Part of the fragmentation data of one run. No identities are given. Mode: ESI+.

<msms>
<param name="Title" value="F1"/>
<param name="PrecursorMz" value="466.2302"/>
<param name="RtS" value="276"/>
<mz>121.098 158.974 214.917 234.147 235.150 244.957 288.028 316.210 319.279 320.161 341.138 347.085 348.073 352.711 381.220 418.220 435.041 436.229 455.773 460.726 464.255 466.233</mz>
<ab>0.02 0.02 0.03 0.16 0.03 0.02 0.03 0.03 0.02 0.02 0.03 0.03 0.02 0.04 0.02 0.02 0.02 0.02 0.02 0.03 0.02 1.00</ab>
</msms>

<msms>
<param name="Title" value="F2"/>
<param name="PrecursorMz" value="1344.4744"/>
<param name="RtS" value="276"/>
<mz>351.109 477.280 478.296 580.703 584.729 645.363 652.311 653.318 654.310 655.331 677.187 678.182 679.177 681.187 713.159 714.163 715.160 716.161 717.157 718.151 719.159 720.146</mz>
<ab>0.04 0.11 0.04 0.04 0.04 0.04 0.56 0.18 0.10 0.05 0.23 0.13 0.06 0.04 1.00 0.49 0.99 0.38 0.22 0.12 0.06 0.05</ab>
</msms>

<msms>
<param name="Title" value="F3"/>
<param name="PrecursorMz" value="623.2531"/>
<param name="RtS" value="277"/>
<mz>62.884 125.136 163.124 166.033 180.048 182.027 193.043 195.042 198.059 199.061 200.038 211.051 212.053 215.082 216.102 244.127 381.194 413.220 453.127 539.236 546.810 623.255</mz>
<ab>0.10 0.10 0.12 0.13 0.14 0.18 0.27 0.10 0.29 0.16 0.19 0.40 0.15 0.19 0.26 0.15 0.10 0.13 0.31 0.12 0.10 1.00</ab>
</msms>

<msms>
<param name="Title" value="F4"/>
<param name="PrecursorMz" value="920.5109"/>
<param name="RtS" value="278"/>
<mz>466.232 467.234 468.233 477.271 478.273 479.287 480.293</mz>
<ab>0.19 0.03 0.06 1.00 0.29 0.69 0.20</ab>
</msms>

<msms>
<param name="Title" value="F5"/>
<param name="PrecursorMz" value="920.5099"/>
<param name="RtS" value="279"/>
<mz>466.232 467.238 468.235 477.272 478.275 479.287 480.290</mz>
<ab>0.14 0.04 0.05 1.00 0.24 0.50 0.13</ab>
</msms>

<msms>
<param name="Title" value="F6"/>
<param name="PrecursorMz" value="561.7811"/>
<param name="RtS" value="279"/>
<mz>246.042 257.090 267.085 270.085 334.137 334.732 335.652 336.135 339.691 343.138 347.082 356.910 363.073 377.151 398.113 438.114 497.049 503.210 515.255 526.237 533.259 561.782</mz>
<ab>0.16 0.11 0.11 0.15 0.60 0.13 0.12 0.11 0.13 0.30 0.12 0.10 0.12 0.10 0.11 0.12 0.13 0.12 0.11 0.10 0.12 1.00</ab>
</msms>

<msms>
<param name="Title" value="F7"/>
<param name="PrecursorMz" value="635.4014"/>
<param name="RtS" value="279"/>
<mz>182.154 196.170 211.069 216.101 217.104 218.107 228.108 239.091 244.101 266.135 369.276 391.254 392.266 416.231 417.243 418.228 595.098 604.311 631.331 632.331 633.337 635.405</mz>
<ab>0.18 0.25 0.14 1.00 0.75 0.37 0.15 0.15 0.14 0.26 0.21 0.30 0.18 0.19 0.17 0.18 0.17 0.24 0.24 0.92 0.39 0.71</ab>
</msms>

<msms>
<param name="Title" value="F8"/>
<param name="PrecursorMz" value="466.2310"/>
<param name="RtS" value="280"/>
<mz>234.147 235.152 247.118 248.123 255.073 256.122 318.110 334.135 339.728 352.251 357.094 357.143 373.880 377.173 391.438 402.349 412.849 413.095 422.206 425.677 464.249 466.234</mz>
<ab>0.10 0.03 0.01 0.01 0.01 0.01 0.01 0.01 0.01 0.01 0.01 0.01 0.01 0.01 0.01 0.01 0.01 0.01 0.01 0.01 0.01 1.00</ab>
</msms>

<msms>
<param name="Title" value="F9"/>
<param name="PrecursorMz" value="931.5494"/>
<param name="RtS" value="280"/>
<mz>477.274 478.276 479.286 480.289</mz>
<ab>1.00 0.26 0.17 0.04</ab>
</msms>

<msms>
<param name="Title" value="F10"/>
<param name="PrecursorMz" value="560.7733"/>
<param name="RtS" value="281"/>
<mz>84.963 137.021 197.099 245.091 262.077 270.092 279.092 314.662 333.277 334.138 334.226 334.783 343.141 344.129 355.152 391.214 405.037 488.202 518.740 557.253 557.307 560.775</mz>
<ab>0.07 0.08 0.08 0.07 0.08 0.15 0.10 0.07 0.08 0.40 0.07 0.07 0.07 0.07 0.08 0.07 0.08 0.07 0.08 0.15 0.08 1.00</ab>
</msms>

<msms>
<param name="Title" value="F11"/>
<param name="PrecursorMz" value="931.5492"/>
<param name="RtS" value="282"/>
<mz>477.273 478.275 479.286 480.290</mz>
<ab>1.00 0.33 0.23 0.06</ab>
</msms>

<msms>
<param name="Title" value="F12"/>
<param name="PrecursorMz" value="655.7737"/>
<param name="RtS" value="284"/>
<mz>216.100 342.128 651.302 652.302 653.303 655.773</mz>
<ab>0.02 0.04 0.09 1.00 0.65 0.04</ab>
</msms>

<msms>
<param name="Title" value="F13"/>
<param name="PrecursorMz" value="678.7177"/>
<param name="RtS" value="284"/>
<mz>121.103 173.036 184.042 196.039 201.070 216.102 334.137 343.146 357.102 383.082 401.094 479.032 621.135 622.138 623.133 635.108 637.096 660.735 661.238 661.734 662.742 678.721</mz>
<ab>0.21 0.20 0.32 0.19 0.32 0.33 0.44 0.35 0.23 0.29 0.27 0.35 0.33 0.24 0.24 0.19 0.20 0.43 0.25 0.26 0.20 1.00</ab>
</msms>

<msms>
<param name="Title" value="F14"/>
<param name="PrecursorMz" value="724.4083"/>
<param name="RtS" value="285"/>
<mz>180.136 224.164 252.151 327.045 335.185 431.261 448.272 470.211 482.137 545.319 546.327 554.192 555.132 555.186 626.202 682.235 683.247 706.406 707.426 720.433 721.428 724.410</mz>
<ab>0.13 0.10 0.11 0.10 0.13 0.10 0.18 0.13 0.12 0.29 0.11 0.26 0.13 0.14 0.13 0.39 0.15 0.37 0.15 0.16 0.15 1.00</ab>
</msms>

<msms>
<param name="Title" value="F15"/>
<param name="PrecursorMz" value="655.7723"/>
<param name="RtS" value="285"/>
<mz>342.124 651.302 652.300 653.301 655.777</mz>
<ab>0.02 0.03 1.00 0.54 0.02</ab>
</msms>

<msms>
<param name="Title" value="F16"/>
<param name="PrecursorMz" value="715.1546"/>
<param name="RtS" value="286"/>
<mz>431.118 443.285 575.151 576.150 577.150 633.195 634.196 635.190 650.298 651.300 666.261 667.264 668.267 677.185 678.191 679.181 680.181 681.183 712.268 713.160 713.270 715.157</mz>
<ab>0.06 0.06 0.11 0.06 0.07 0.30 0.10 0.21 0.41 0.11 0.20 0.11 0.05 0.38 0.23 0.27 0.06 0.06 0.21 0.94 0.06 1.00</ab>
</msms>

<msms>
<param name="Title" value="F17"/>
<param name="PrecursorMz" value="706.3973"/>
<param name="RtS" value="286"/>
<mz>53.000 110.095 180.140 215.082 216.101 302.128 330.206 391.201 430.257 431.227 491.230 492.246 545.319 546.326 547.312 566.210 666.255 667.180 693.173 703.161 704.159 706.404</mz>
<ab>0.12 0.15 0.21 0.16 0.46 0.18 0.15 0.16 0.23 0.13 0.32 0.19 0.36 0.27 0.13 0.13 0.14 0.13 0.14 0.23 0.19 1.00</ab>
</msms>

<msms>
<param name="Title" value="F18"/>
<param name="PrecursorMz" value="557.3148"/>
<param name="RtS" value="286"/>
<mz>170.106 178.091 205.046 209.088 247.089 259.165 263.096 306.121 319.116 334.144 339.680 343.137 348.079 354.159 431.213 432.218 512.696 529.492 539.305 541.306 555.253 557.319</mz>
<ab>0.14 0.11 0.13 0.11 0.12 0.13 0.11 0.11 0.16 0.21 0.10 0.18 0.11 0.11 0.17 0.13 0.11 0.11 0.14 0.14 0.20 1.00</ab>
</msms>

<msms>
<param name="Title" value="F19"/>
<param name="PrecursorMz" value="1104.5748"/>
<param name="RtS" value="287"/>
<mz>477.272 478.275 479.284 480.291 650.297 651.303 652.302 653.305</mz>
<ab>1.00 0.33 0.18 0.04 0.56 0.18 0.07 0.02</ab>
</msms>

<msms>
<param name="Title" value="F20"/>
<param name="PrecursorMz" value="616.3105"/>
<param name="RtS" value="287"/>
<mz>111.043 142.126 185.140 203.104 210.150 211.098 292.149 311.194 312.202 332.111 365.215 376.128 445.292 450.229 453.287 477.852 489.209 490.211 516.270 523.325 530.208 616.314</mz>
<ab>0.02 0.02 0.02 0.02 0.03 0.02 0.02 0.02 0.02 0.03 0.02 0.03 0.02 0.03 0.02 0.02 0.05 0.03 0.02 0.02 0.02 1.00</ab>
</msms>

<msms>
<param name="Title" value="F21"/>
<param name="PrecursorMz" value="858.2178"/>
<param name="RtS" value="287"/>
<mz>208.128 308.133 407.122 424.101 437.952 466.105 466.238 467.287 477.276 595.093 596.098 597.096 637.198 650.287 651.305 666.276 778.258 822.241 823.257 824.241 825.256 858.222</mz>
<ab>0.12 0.09 0.10 0.09 0.11 0.16 0.19 0.09 0.13 0.16 0.10 0.16 0.09 0.12 0.11 0.13 0.11 0.84 0.20 0.35 0.14 1.00</ab>
</msms>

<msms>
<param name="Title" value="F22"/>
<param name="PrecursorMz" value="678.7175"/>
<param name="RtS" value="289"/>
<mz>121.099 184.040 206.119 216.102 277.157 334.136 343.144 357.109 368.205 383.084 385.099 393.082 395.095 401.093 403.305 413.213 504.235 576.245 621.133 632.281 637.088 678.721</mz>
<ab>0.55 0.38 0.33 0.37 0.32 0.58 0.31 0.37 0.30 0.34 0.40 0.33 0.29 0.50 0.29 0.35 0.29 0.33 0.43 0.41 0.30 1.00</ab>
</msms>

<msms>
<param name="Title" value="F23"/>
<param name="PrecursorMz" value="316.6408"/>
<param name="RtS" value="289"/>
<mz>131.070 134.096 156.029 162.968 169.958 170.092 180.993 183.025 194.035 196.080 202.965 216.102 219.072 223.105 238.014 244.122 252.819 262.103 291.118 306.150 307.148 314.661</mz>
<ab>0.24 1.00 0.29 0.24 0.24 0.42 0.24 0.26 0.27 0.25 0.26 0.81 0.26 0.27 0.24 0.29 0.27 0.27 0.25 0.41 0.28 0.24</ab>
</msms>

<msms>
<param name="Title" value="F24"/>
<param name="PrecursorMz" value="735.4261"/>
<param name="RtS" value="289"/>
<mz>203.081 226.086 262.099 264.159 334.146 337.187 368.218 381.180 396.206 408.225 448.251 511.255 522.285 540.266 592.358 650.303 651.304 652.303 653.302 718.405 733.166 735.430</mz>
<ab>0.13 0.15 0.17 0.18 0.12 0.16 0.15 0.14 0.15 0.14 0.18 0.17 0.13 0.13 0.14 0.40 0.15 0.17 0.13 0.13 0.12 1.00</ab>
</msms>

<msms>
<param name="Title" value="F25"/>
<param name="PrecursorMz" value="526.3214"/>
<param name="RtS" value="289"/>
<mz>105.067 113.060 144.025 163.073 173.089 197.130 212.105 222.113 266.168 283.136 305.139 334.156 402.228 435.145 443.261 455.271 495.874 507.285 512.358 523.275 523.391 526.324</mz>
<ab>0.08 0.06 0.06 0.07 0.06 0.08 0.07 0.07 0.07 0.08 0.07 0.10 0.09 0.07 0.07 0.07 0.07 0.07 0.06 0.08 0.07 1.00</ab>
</msms>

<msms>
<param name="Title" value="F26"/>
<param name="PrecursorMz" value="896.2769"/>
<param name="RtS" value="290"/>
<mz>292.156 352.172 377.155 404.148 421.142 422.136 423.139 438.111 439.111 440.116 442.137 478.278 481.163 482.167 533.136 567.103 569.113 836.258 837.267 838.267 839.261 896.284</mz>
<ab>0.27 0.19 0.21 0.52 0.93 0.18 0.14 0.93 0.17 0.40 0.13 0.14 0.64 0.14 0.17 0.28 0.14 0.38 0.18 0.21 0.24 1.00</ab>
</msms>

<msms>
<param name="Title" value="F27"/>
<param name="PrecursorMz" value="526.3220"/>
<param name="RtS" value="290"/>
<mz>123.079 158.009 196.172 231.107 248.145 254.023 278.142 286.910 314.859 334.651 339.093 342.179 342.650 387.674 390.238 402.223 407.279 409.338 456.738 498.217 523.305 526.324</mz>
<ab>0.06 0.07 0.06 0.06 0.06 0.06 0.07 0.07 0.06 0.07 0.06 0.06 0.07 0.08 0.09 0.10 0.07 0.07 0.08 0.08 0.08 1.00</ab>
</msms>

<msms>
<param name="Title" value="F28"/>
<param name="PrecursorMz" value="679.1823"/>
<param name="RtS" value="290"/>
<mz>180.134 201.072 216.101 334.134 343.140 383.085 383.295 385.097 393.079 395.086 401.096 576.247 585.152 587.155 622.134 623.134 632.285 633.277 660.735 661.728 667.251 679.179</mz>
<ab>0.20 0.33 0.28 0.34 0.18 0.19 0.22 0.20 0.16 0.19 0.20 0.25 0.22 0.29 0.17 0.28 0.32 0.17 0.17 0.16 0.19 1.00</ab>
</msms>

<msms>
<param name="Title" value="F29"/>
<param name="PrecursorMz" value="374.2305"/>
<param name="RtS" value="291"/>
<mz>135.094 164.105 185.051 215.052 263.186 270.102 285.133 310.667 317.141 333.696 333.735 334.137 335.137 336.099 343.142 348.065 354.079 355.070 359.207 364.655 365.152 374.229</mz>
<ab>0.23 0.62 0.20 0.19 0.20 0.19 0.20 0.21 0.20 0.22 0.20 1.00 0.23 0.28 0.35 0.20 0.45 0.24 0.23 0.34 0.24 0.31</ab>
</msms>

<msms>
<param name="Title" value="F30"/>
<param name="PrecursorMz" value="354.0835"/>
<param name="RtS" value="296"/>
<mz>198.092 206.053 221.073 266.939 270.102 276.105 281.103 296.307 311.120 333.741 333.808 334.135 334.732 335.139 335.738 336.103 338.120 338.713 343.140 344.141 351.203 354.087</mz>
<ab>0.06 0.07 0.07 0.07 0.15 0.07 0.07 0.06 0.06 0.06 0.07 1.00 0.07 0.16 0.07 0.11 0.12 0.06 0.45 0.11 0.06 0.18</ab>
</msms>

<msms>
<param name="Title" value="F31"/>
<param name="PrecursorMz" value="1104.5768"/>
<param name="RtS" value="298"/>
<mz>310.804 477.273 477.347 478.274 479.288 479.346 480.287 480.345 481.293 482.247 557.600 611.499 634.410 647.316 648.304 650.296 651.300 652.308 653.336 695.685 715.254 790.875</mz>
<ab>0.03 1.00 0.04 0.32 0.23 0.03 0.05 0.03 0.04 0.03 0.03 0.02 0.04 0.03 0.03 0.46 0.18 0.08 0.03 0.03 0.03 0.03</ab>
</msms>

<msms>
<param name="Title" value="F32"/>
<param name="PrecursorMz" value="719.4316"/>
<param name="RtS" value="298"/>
<mz>299.140 348.211 361.172 399.294 443.286 444.292 461.301 533.263 558.348 559.353 561.319 578.154 635.200 650.294 651.298 670.265 672.284 702.429 716.164 717.154 717.423 719.434</mz>
<ab>0.02 0.04 0.04 0.05 0.31 0.06 0.03 0.02 0.29 0.08 0.02 0.03 0.03 0.36 0.06 0.03 0.03 0.03 0.08 0.12 0.07 1.00</ab>
</msms>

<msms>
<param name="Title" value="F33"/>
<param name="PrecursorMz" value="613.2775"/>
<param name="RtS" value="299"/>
<mz>147.077 159.117 210.147 240.071 251.142 267.077 268.068 270.112 272.086 333.760 380.128 390.222 411.124 439.275 493.661 502.375 503.781 526.314 531.248 610.289 610.360 611.695</mz>
<ab>0.50 0.61 0.83 0.47 0.48 0.48 1.00 0.58 0.50 0.53 0.47 0.53 0.47 0.47 0.48 0.49 0.54 0.47 0.58 0.51 0.49 0.49</ab>
</msms>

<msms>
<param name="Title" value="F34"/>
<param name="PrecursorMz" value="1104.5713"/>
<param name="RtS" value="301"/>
<mz>344.193 384.129 394.207 427.079 477.170 477.271 478.275 478.555 479.290 480.293 481.292 518.219 548.371 552.737 614.347 650.297 651.298 652.451 653.306 959.903 998.917 1015.637</mz>
<ab>0.03 0.03 0.04 0.05 0.05 1.00 0.21 0.03 0.23 0.16 0.04 0.04 0.04 0.04 0.03 0.33 0.25 0.03 0.03 0.04 0.03 0.03</ab>
</msms>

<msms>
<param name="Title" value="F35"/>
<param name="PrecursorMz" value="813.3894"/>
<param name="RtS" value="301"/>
<mz>134.095 140.109 157.103 172.861 181.084 182.031 197.074 305.139 367.180 438.210 461.262 477.277 602.560 618.047 641.067 650.297 685.335 697.403 718.345 747.101 799.364 813.399</mz>
<ab>0.08 0.13 0.08 0.08 0.08 0.13 0.11 0.07 0.08 0.07 0.08 0.09 0.08 0.07 0.07 0.16 0.07 0.07 0.07 0.07 0.09 1.00</ab>
</msms>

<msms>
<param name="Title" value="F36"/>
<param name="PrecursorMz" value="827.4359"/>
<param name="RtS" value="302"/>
<mz>122.070 137.094 148.071 198.039 300.188 314.048 334.062 340.062 371.188 425.215 426.236 430.223 490.033 562.470 600.266 653.356 666.266 723.700 781.143 790.207 792.249 827.440</mz>
<ab>0.10 0.10 0.11 0.10 0.13 0.11 0.10 0.10 0.10 0.27 0.10 0.11 0.10 0.11 0.11 0.17 0.13 0.10 0.16 0.21 0.10 1.00</ab>
</msms>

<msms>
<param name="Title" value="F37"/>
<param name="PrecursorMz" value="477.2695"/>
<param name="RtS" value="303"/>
<mz>115.073 148.037 206.056 214.142 252.038 259.146 275.992 284.209 325.143 327.165 341.187 342.223 343.133 343.200 345.216 355.955 415.137 427.095 440.055 458.117 475.333 477.272</mz>
<ab>0.01 0.01 0.02 0.02 0.01 0.02 0.01 0.01 0.01 0.02 0.02 0.01 0.02 0.03 0.01 0.02 0.01 0.01 0.01 0.01 0.02 1.00</ab>
</msms>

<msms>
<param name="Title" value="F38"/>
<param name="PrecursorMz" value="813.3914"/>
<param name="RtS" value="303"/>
<mz>232.095 339.196 376.146 415.178 415.704 433.171 459.204 484.405 577.518 593.308 608.269 650.312 666.271 712.260 721.206 727.157 758.286 764.786 767.001 788.413 811.472 813.394</mz>
<ab>0.03 0.03 0.04 0.04 0.04 0.04 0.04 0.04 0.04 0.04 0.03 0.03 0.05 0.04 0.04 0.03 0.05 0.03 0.05 0.04 0.03 1.00</ab>
</msms>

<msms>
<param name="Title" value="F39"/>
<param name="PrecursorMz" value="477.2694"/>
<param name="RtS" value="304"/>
<mz>168.103 223.061 223.932 253.133 255.166 298.672 341.188 343.198 345.219 359.188 362.902 392.149 399.110 405.189 408.738 422.204 423.176 435.182 440.124 459.677 475.191 477.271</mz>
<ab>0.02 0.02 0.02 0.02 0.02 0.02 0.03 0.04 0.02 0.02 0.02 0.02 0.02 0.02 0.02 0.03 0.02 0.02 0.02 0.02 0.02 1.00</ab>
</msms>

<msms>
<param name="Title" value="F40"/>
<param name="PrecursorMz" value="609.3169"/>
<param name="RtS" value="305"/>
<mz>196.132 238.076 239.079 240.075 266.070 267.072 268.070 269.075 270.062 313.127 327.139 334.131 343.196 379.162 381.153 533.236 545.348 592.291 593.283 594.293 607.348 607.420</mz>
<ab>0.47 0.25 0.17 0.24 1.00 0.13 0.62 0.14 0.11 0.08 0.08 0.08 0.08 0.13 0.08 0.08 0.20 0.29 0.17 0.13 0.13 0.08</ab>
</msms>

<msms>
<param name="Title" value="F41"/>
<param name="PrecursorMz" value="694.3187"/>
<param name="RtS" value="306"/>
<mz>142.082 168.103 180.102 181.052 182.024 198.057 211.050 212.057 215.085 224.126 240.054 277.156 308.221 576.228 608.254 653.478 662.297 663.292 666.328 691.180 692.175 694.326</mz>
<ab>0.09 0.09 0.08 0.10 0.11 0.09 0.21 0.09 0.07 0.09 0.06 0.10 0.49 0.12 0.07 0.08 0.51 0.23 0.07 0.15 0.13 1.00</ab>
</msms>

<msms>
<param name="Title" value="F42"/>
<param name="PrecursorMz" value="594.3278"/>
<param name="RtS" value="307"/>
<mz>145.064 158.119 168.101 168.125 169.103 183.104 187.986 196.130 209.077 210.147 224.132 224.159 229.100 353.201 371.168 409.225 416.180 427.235 462.260 511.688 516.164 594.333</mz>
<ab>0.08 0.10 1.00 0.09 0.26 0.13 0.08 0.08 0.12 0.21 0.10 0.08 0.08 0.08 0.12 0.08 0.08 0.11 0.08 0.08 0.08 0.13</ab>
</msms>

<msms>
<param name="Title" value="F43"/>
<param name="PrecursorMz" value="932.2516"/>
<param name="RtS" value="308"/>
<mz>352.175 421.139 422.147 423.153 438.113 440.112 477.274 478.277 479.291 480.304 481.160 481.243 482.167 483.173 567.105 836.264 837.255 872.241 896.280 897.278 898.286 932.261</mz>
<ab>0.15 0.26 0.13 0.13 0.42 0.22 0.27 0.16 0.13 0.13 0.58 0.13 0.23 0.13 0.12 0.30 0.21 0.12 0.40 0.17 0.25 1.00</ab>
</msms>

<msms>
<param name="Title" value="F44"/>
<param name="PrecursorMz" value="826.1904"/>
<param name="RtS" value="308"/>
<mz>175.106 177.086 366.079 403.125 404.133 412.079 415.181 425.231 475.124 533.131 607.342 701.221 701.888 732.175 746.235 790.222 791.227 792.217 793.217 793.271 812.338 826.198</mz>
<ab>0.07 0.07 0.07 0.12 0.07 0.07 0.08 0.13 0.07 0.07 0.07 0.08 0.07 0.16 0.16 0.37 0.29 0.61 0.22 0.07 0.07 1.00</ab>
</msms>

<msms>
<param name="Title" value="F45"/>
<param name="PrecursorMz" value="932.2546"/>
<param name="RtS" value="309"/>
<mz>292.157 352.176 402.131 421.142 438.112 439.121 440.106 478.268 479.285 481.159 482.156 567.099 569.096 836.264 837.266 838.269 839.256 842.195 873.277 896.291 898.284 932.260</mz>
<ab>0.10 0.12 0.10 0.35 0.69 0.11 0.12 0.11 0.15 0.81 0.10 0.23 0.11 0.46 0.17 0.18 0.13 0.10 0.10 0.48 0.15 1.00</ab>
</msms>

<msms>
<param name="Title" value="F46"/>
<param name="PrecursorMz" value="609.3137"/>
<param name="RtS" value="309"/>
<mz>152.986 196.133 238.077 239.073 240.080 266.071 267.074 268.068 269.073 270.069 379.156 395.199 479.220 537.164 545.348 546.348 592.297 593.299 594.281 595.295 597.275 607.345</mz>
<ab>0.11 0.29 0.25 0.11 0.11 1.00 0.11 0.59 0.18 0.09 0.09 0.08 0.08 0.08 0.09 0.08 0.22 0.09 0.25 0.08 0.08 0.21</ab>
</msms>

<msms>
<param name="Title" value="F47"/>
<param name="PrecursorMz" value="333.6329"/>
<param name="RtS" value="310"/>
<mz>142.040 173.018 174.026 188.100 200.045 211.043 219.078 221.198 227.095 234.097 241.092 243.089 246.109 255.078 258.275 260.112 276.045 314.058 314.665 321.669 322.094 325.145</mz>
<ab>0.59 0.81 0.79 0.53 0.49 0.48 0.52 0.51 0.56 0.50 0.52 0.55 0.50 0.57 0.80 0.50 0.56 0.54 0.51 1.00 0.50 0.56</ab>
</msms>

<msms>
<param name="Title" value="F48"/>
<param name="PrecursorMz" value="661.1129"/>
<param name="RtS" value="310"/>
<mz>121.100 212.003 250.918 257.132 332.151 377.055 415.202 436.131 437.139 439.130 503.236 519.080 578.997 590.282 625.146 626.136 628.150 628.382 639.592 640.614 642.313 661.117</mz>
<ab>0.15 0.24 0.17 0.15 0.16 0.18 0.20 1.00 0.52 0.17 0.16 0.16 0.17 0.18 0.17 0.17 0.16 0.17 0.20 0.15 0.23 0.96</ab>
</msms>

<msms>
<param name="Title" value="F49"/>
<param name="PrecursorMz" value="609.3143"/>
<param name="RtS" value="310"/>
<mz>196.133 197.138 225.172 238.074 239.081 240.072 266.072 267.073 268.067 270.068 344.259 380.176 385.050 395.209 545.333 546.357 565.826 592.289 593.301 594.291 595.296 607.340</mz>
<ab>0.25 0.10 0.07 0.24 0.09 0.31 1.00 0.27 0.55 0.08 0.08 0.07 0.06 0.07 0.07 0.07 0.06 0.18 0.10 0.20 0.10 0.07</ab>
</msms>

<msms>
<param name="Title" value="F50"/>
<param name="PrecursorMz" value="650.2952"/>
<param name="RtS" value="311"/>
<mz>224.158 233.080 306.099 332.103 343.154 348.084 384.284 390.145 392.142 404.130 420.127 435.196 516.225 522.216 523.198 544.219 647.291 647.789 648.262 648.297 648.395 650.299</mz>
<ab>0.01 0.01 0.01 0.01 0.01 0.01 0.01 0.02 0.01 0.01 0.01 0.01 0.01 0.01 0.01 0.01 0.02 0.01 0.01 0.01 0.01 1.00</ab>
</msms>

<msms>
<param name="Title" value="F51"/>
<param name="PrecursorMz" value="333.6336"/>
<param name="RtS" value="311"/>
<mz>134.092 170.041 173.021 180.046 197.018 204.041 206.073 208.986 210.035 219.794 224.052 233.066 246.089 253.136 267.033 267.098 279.142 282.153 291.924 316.667 322.066 324.040</mz>
<ab>0.54 0.61 0.53 0.59 0.54 0.58 0.63 0.54 0.49 0.57 0.52 0.54 1.00 0.67 0.52 0.53 0.59 0.81 0.49 0.82 0.53 0.52</ab>
</msms>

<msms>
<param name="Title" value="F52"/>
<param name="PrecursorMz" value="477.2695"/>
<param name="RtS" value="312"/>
<mz>140.107 182.027 200.038 210.058 225.997 228.070 257.985 264.091 336.106 343.199 360.048 396.074 416.129 427.121 428.122 438.099 438.126 455.116 458.123 460.141 475.254 477.270</mz>
<ab>0.17 0.47 0.22 0.12 0.09 0.13 0.09 0.09 0.09 0.10 0.09 0.09 0.13 0.28 0.15 0.11 0.10 0.09 0.10 0.13 0.10 1.00</ab>
</msms>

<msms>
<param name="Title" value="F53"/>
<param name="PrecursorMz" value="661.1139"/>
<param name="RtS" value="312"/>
<mz>211.997 213.005 224.139 248.068 249.077 269.037 310.005 400.052 400.151 408.093 436.132 437.137 438.126 439.125 452.147 545.262 565.119 568.130 625.133 626.134 627.124 661.120</mz>
<ab>0.09 0.10 0.08 0.17 0.07 0.07 0.07 0.10 0.11 0.13 0.65 0.21 0.29 0.10 0.09 0.07 0.10 0.07 0.28 0.08 0.11 1.00</ab>
</msms>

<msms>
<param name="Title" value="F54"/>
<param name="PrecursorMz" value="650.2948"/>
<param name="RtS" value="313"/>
<mz>306.102 333.112 348.093 366.179 383.291 390.145 391.145 392.150 394.213 435.205 464.186 479.206 517.208 523.202 544.216 546.224 547.230 594.264 596.264 647.264 648.296 650.299</mz>
<ab>0.01 0.01 0.01 0.01 0.01 0.02 0.01 0.01 0.01 0.01 0.01 0.01 0.01 0.01 0.02 0.01 0.01 0.01 0.01 0.01 0.01 1.00</ab>
</msms>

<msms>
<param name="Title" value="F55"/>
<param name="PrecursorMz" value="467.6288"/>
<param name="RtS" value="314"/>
<mz>135.076 140.102 172.007 182.027 188.041 191.016 200.036 200.130 212.001 228.070 250.052 339.809 358.088 399.156 419.132 428.139 428.202 437.340 438.115 439.121 440.111 465.281</mz>
<ab>0.17 0.56 0.25 0.65 0.17 0.20 0.74 0.17 0.26 0.29 0.22 0.18 0.19 0.29 1.00 0.27 0.17 0.17 0.47 0.21 0.20 0.31</ab>
</msms>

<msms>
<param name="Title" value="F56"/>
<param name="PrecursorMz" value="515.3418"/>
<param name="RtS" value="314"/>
<mz>117.028 200.032 276.194 277.198 300.147 321.062 324.015 360.963 370.149 381.181 388.245 389.250 390.259 404.032 421.858 427.114 457.127 458.244 475.102 479.132 496.211 515.347</mz>
<ab>0.10 0.10 0.18 0.16 0.11 0.09 0.11 0.09 0.10 0.09 0.83 0.35 0.10 0.10 0.09 0.09 0.15 0.09 0.09 0.09 0.09 1.00</ab>
</msms>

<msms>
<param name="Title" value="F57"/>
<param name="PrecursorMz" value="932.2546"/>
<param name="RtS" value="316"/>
<mz>292.152 421.141 422.143 438.109 439.113 440.109 481.161 482.164 567.098 569.098 836.262 837.264 838.259 839.257 872.241 874.236 896.283 897.282 898.281 899.282 930.227 932.260</mz>
<ab>0.06 0.25 0.06 0.37 0.08 0.16 0.25 0.07 0.08 0.03 0.22 0.11 0.12 0.04 0.03 0.03 0.27 0.12 0.16 0.07 0.03 1.00</ab>
</msms>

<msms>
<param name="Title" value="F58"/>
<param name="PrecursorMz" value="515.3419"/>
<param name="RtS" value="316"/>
<mz>105.069 151.060 182.023 183.034 191.228 226.154 234.100 238.075 250.051 284.965 301.126 313.050 357.244 382.179 388.243 389.251 389.393 427.114 457.150 461.835 497.120 515.343</mz>
<ab>0.05 0.05 0.04 0.04 0.05 0.05 0.05 0.08 0.05 0.05 0.04 0.04 0.05 0.04 0.63 0.25 0.04 0.05 0.05 0.05 0.04 1.00</ab>
</msms>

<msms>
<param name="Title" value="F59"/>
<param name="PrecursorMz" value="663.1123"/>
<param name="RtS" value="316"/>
<mz>134.101 153.043 164.872 180.062 193.791 242.122 248.073 377.057 377.100 436.134 437.127 438.129 439.132 441.131 519.068 576.022 593.283 596.127 625.142 661.115 661.388 663.111</mz>
<ab>0.13 0.13 0.11 0.11 0.11 0.13 0.22 0.16 0.12 1.00 0.27 0.31 0.27 0.13 0.11 0.14 0.12 0.12 0.17 0.93 0.14 0.76</ab>
</msms>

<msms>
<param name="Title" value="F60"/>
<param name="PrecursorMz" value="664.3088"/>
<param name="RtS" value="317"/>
<mz>116.070 211.996 226.130 248.076 386.453 436.132 438.130 439.114 439.140 452.160 457.520 465.263 536.213 608.289 616.257 625.138 627.142 640.805 661.120 662.124 662.396 664.310</mz>
<ab>0.07 0.07 0.07 0.07 0.07 0.16 0.12 0.07 0.08 0.07 0.07 0.07 0.09 0.08 0.08 0.07 0.08 0.07 0.18 0.16 0.07 1.00</ab>
</msms>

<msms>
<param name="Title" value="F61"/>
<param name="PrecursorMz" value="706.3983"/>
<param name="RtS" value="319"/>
<mz>114.129 180.138 181.089 198.061 202.124 206.948 215.084 216.095 246.106 310.172 351.265 379.020 430.260 437.518 448.268 449.244 504.996 545.210 545.320 546.320 547.326 706.402</mz>
<ab>0.06 0.11 0.06 0.07 0.08 0.06 0.13 0.06 0.10 0.07 0.06 0.06 0.13 0.06 0.09 0.06 0.06 0.06 0.33 0.17 0.06 1.00</ab>
</msms>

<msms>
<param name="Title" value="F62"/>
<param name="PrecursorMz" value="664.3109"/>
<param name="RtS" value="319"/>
<mz>162.134 182.133 245.116 261.973 350.658 379.655 436.129 438.125 439.136 485.158 545.224 563.239 565.092 625.139 626.140 627.132 628.138 647.431 661.119 662.123 662.387 664.314</mz>
<ab>0.05 0.05 0.05 0.05 0.05 0.05 0.22 0.16 0.06 0.05 0.06 0.05 0.06 0.11 0.08 0.09 0.07 0.05 0.17 0.15 0.09 1.00</ab>
</msms>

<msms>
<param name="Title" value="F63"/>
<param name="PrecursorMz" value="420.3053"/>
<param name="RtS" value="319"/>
<mz>125.099 147.075 157.077 158.118 175.150 189.120 227.136 237.087 239.157 243.163 254.156 270.229 290.135 292.176 317.903 348.095 361.197 386.167 388.043 404.087 415.854 420.307</mz>
<ab>0.09 0.08 0.08 0.09 0.10 0.08 0.08 0.09 0.10 0.10 0.08 0.08 0.08 0.09 0.08 0.09 0.08 0.09 0.13 0.10 0.08 1.00</ab>
</msms>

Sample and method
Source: Cyanobacteria
Instrument: maXis
Preparation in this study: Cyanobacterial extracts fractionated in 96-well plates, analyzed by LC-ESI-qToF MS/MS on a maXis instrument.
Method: LC-ESI-qToF MS/MS, maXis
Study: Cyanobacteria
Accession: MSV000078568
